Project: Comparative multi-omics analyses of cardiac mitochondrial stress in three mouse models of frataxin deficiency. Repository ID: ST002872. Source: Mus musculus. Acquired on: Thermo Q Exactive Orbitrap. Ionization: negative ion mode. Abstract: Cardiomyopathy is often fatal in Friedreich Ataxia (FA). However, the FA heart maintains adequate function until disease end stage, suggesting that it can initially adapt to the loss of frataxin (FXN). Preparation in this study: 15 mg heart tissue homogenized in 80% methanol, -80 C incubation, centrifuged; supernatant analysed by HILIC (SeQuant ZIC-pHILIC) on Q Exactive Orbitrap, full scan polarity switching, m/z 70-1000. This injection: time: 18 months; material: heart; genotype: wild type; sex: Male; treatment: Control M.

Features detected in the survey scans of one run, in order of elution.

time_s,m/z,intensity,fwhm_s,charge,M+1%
114,461.099,1.4e5,11,1,21
114,417.022,6.3e4,7,-,-
114,315.075,6.2e4,14,-,-
114,599.401,5.6e4,10,-,-
114,365.246,5.0e4,11,-,-
114,375.275,4.5e4,11,-,-
114,325.103,3.3e4,12,-,-
114,79.956,3.3e4,4,-,-
114,121.041,3.2e4,11,-,-
114,107.956,2.3e4,21,-,-
115,323.106,9.3e4,14,-,-
115,339.200,7.4e4,12,-,-
115,279.163,6.0e4,9,-,-
115,390.268,5.2e4,14,-,-
115,401.027,3.7e4,9,-,-
115,237.098,1.7e4,29,-,-
117,553.285,1.3e5,10,1,26
117,96.959,6.7e4,9,-,-
117,353.010,6.2e4,6,-,-
117,445.199,5.9e4,11,-,-
117,347.151,5.8e4,10,-,-
117,309.174,4.8e4,11,-,-
117,109.001,4.5e4,64,-,-
117,365.073,3.5e4,6,-,-
117,420.250,3.4e4,14,-,-
117,218.103,1.8e4,7,-,-
118,473.218,9.0e4,12,1,28
118,333.074,6.2e4,10,-,-
118,349.130,3.9e4,11,-,-
118,251.132,3.4e4,7,-,-
118,576.361,2.9e4,5,-,-
118,445.186,2.4e4,11,-,-
119,327.233,8.4e4,14,1,25
119,237.117,5.5e4,7,-,-
119,265.263,4.4e4,10,-,-
119,305.140,3.8e4,10,-,-
119,121.041,3.7e4,5,-,-
119,386.237,2.9e4,11,-,-
119,152.012,2.6e4,5,-,-
119,351.128,2.3e4,11,-,-
